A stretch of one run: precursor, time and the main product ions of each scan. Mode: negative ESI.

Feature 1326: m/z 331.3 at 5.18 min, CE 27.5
strong (>30%): 313.3
medium (5-30%): 279.2 314.3
weak (<5%): 331.3

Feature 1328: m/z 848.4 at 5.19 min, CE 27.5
strong (>30%): 727.5 786.6
medium (5-30%): 700.7 701.6 728.5 771.6 798.6
weak (<5%): 447.4 797.6

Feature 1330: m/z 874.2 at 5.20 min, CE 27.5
strong (>30%): 726.5
medium (5-30%): 752.7 753.7 796.4 811.8
weak (<5%): 797.6 812.7

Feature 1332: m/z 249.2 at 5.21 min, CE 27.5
strong (>30%): 205.1
medium (5-30%): 151.2 231.3
weak (<5%): 230.6

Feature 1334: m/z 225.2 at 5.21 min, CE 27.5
strong (>30%): 225.2
weak (<5%): 83.0 207.1 208.1

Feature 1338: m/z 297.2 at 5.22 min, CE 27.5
strong (>30%): 183.0
medium (5-30%): 139.1 155.1 184.0 198.0 233.2 253.2 254.3 297.2
weak (<5%): 169.9 197.0 212.1 279.3

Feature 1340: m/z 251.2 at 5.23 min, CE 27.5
strong (>30%): 206.0
medium (5-30%): 207.2 232.1 248.1
weak (<5%): 152.1

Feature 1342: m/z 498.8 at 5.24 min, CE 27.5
strong (>30%): 249.1 425.4 481.4
medium (5-30%): 200.1 225.4 235.1 269.3 275.3 329.0 343.3 369.3 397.3 411.2 423.3 426.3 427.3 433.8 436.1 437.7 441.4 453.4 454.3 455.2 467.4 468.4 479.5 480.3 499.0
weak (<5%): 211.0 250.2 279.5 290.1 297.1 341.4 395.3 469.5

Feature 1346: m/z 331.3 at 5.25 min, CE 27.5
strong (>30%): 313.3
medium (5-30%): 314.3
weak (<5%): 331.2

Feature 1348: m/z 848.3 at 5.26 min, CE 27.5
strong (>30%): 727.5 786.6
medium (5-30%): 699.7 700.7 701.5 728.5 771.5 786.0 797.7 798.8
weak (<5%): 447.3 712.6

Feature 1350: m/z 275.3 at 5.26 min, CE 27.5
strong (>30%): 231.1
medium (5-30%): 177.2
weak (<5%): 257.2

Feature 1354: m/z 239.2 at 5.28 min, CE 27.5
strong (>30%): 239.1
medium (5-30%): 221.1
weak (<5%): 82.9 195.1 222.1 223.0

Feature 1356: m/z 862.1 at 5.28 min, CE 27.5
strong (>30%): 713.7 714.6 739.7 740.5 798.5 800.6 824.4
medium (5-30%): 459.6 698.5 699.6 700.6 713.0 725.7 726.7 739.0 741.5 783.5 784.7 799.5 801.6 825.8 826.8
weak (<5%): 311.1 421.2 482.4 711.7 785.8 810.7 817.7 825.2 861.8

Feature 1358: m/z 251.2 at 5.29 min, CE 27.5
strong (>30%): 233.2
medium (5-30%): 234.3 251.2
weak (<5%): 231.3

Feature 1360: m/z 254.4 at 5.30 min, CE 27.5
strong (>30%): 238.1 254.2
medium (5-30%): 197.2 233.2 234.5 235.4 239.1
weak (<5%): 81.1 211.2 227.0

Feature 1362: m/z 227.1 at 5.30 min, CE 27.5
strong (>30%): 227.2
weak (<5%): 201.9 209.3

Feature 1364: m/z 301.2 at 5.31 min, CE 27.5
strong (>30%): 257.2
medium (5-30%): 203.1
weak (<5%): 283.3

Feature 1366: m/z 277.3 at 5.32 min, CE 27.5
strong (>30%): 233.2 259.2
medium (5-30%): 179.2 234.2
weak (<5%): 257.2 260.2 275.2

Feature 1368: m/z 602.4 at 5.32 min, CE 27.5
strong (>30%): 277.2 301.2
medium (5-30%): 257.3 278.3 302.1 433.3 583.6 584.5
weak (<5%): 258.2 280.3 557.8 571.3 585.6

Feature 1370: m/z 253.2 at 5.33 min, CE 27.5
strong (>30%): 253.2
medium (5-30%): 235.1
weak (<5%): 233.2 236.4

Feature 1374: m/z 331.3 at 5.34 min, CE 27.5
strong (>30%): 313.3
medium (5-30%): 314.4
weak (<5%): 331.3

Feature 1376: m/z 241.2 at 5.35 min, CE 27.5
strong (>30%): 241.3
medium (5-30%): 223.2

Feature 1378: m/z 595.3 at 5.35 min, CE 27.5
strong (>30%): 241.0 279.3 315.1 415.2
medium (5-30%): 280.3 416.2
weak (<5%): 223.1 316.1

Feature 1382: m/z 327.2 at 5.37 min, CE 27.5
strong (>30%): 283.2
medium (5-30%): 191.2

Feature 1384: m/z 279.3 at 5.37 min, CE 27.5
strong (>30%): 261.2
medium (5-30%): 262.3
weak (<5%): 243.2 259.3 279.3

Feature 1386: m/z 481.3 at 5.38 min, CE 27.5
strong (>30%): 409.3

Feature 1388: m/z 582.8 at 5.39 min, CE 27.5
strong (>30%): 279.3
medium (5-30%): 280.3

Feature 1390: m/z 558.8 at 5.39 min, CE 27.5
strong (>30%): 427.4
weak (<5%): 428.4

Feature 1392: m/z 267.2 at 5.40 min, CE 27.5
strong (>30%): 249.2 267.2
medium (5-30%): 250.2
weak (<5%): 83.2 97.2 120.6

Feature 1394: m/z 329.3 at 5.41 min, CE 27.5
strong (>30%): 285.3
medium (5-30%): 231.2 286.2
weak (<5%): 311.3

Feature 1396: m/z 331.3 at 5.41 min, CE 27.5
strong (>30%): 286.3 313.3
medium (5-30%): 285.3 287.3 312.4 314.3 331.3
weak (<5%): 232.2

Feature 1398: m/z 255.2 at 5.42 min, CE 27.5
strong (>30%): 255.2
medium (5-30%): 237.2

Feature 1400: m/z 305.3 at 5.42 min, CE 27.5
strong (>30%): 261.3 287.2
medium (5-30%): 262.3 288.2 303.3
weak (<5%): 207.2

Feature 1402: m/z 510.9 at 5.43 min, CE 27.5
strong (>30%): 152.9 281.4 283.2 493.5
medium (5-30%): 151.0 178.8 211.1 227.0 245.1 255.0 279.4 280.7 282.4 284.3 343.3 390.0 395.2 409.1 417.6 437.7 455.4 465.2 467.5 479.3 481.4 491.5 496.5 497.4
weak (<5%): 239.3 317.6 403.5 404.6 406.4 442.0 492.7 494.7

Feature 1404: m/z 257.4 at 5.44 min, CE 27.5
strong (>30%): 238.2 257.3

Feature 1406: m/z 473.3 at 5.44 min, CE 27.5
strong (>30%): 205.1 457.3 458.3 473.3
medium (5-30%): 206.2 267.1 443.4 444.3 459.3
weak (<5%): 268.1 401.3 416.2

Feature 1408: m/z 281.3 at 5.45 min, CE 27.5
strong (>30%): 263.2 281.4
medium (5-30%): 236.5 264.3
weak (<5%): 113.0 178.8 182.4

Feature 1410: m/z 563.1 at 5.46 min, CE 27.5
strong (>30%): 297.3 325.5 429.5 430.5 545.4
medium (5-30%): 225.4 255.4 303.3 340.3 380.4 427.4 428.5 431.4 460.4 473.3 477.6 491.3 503.5 505.4 519.2 520.0 521.2 529.5 546.3 548.1 561.3 563.1
weak (<5%): 270.7 283.2 459.6 461.5 475.2 489.5 502.4 518.1 549.4

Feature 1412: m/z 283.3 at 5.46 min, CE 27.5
strong (>30%): 264.2
medium (5-30%): 263.1 265.1 283.3
weak (<5%): 84.0

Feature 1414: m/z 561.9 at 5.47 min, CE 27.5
strong (>30%): 427.6 428.5 429.6
medium (5-30%): 265.0 268.4 281.3 392.2 426.3 430.6 431.7 459.6 506.6 507.6 516.2 528.3 534.4
weak (<5%): 266.3 337.1 378.2 455.2 533.1 543.6

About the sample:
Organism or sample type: Rattus norvegicus
Acquired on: Thermo Q Exactive Orbitrap
Preparation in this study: Brain hemisphere flash frozen in liquid nitrogen; reversed phase ACE Excel 2 C18-PFP column (100 x 2.1 mm, 2 um); Thermo Q Exactive Orbitrap, positive and negative modes.
This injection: method: negative mode, reversed phase C18-PFP; material: brain tissue; chromatography: Reversed phase; ACE Excel 2 C18-PFP (100 x 2.1mm, 2um)
Data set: Cocaine administration and withdrawal
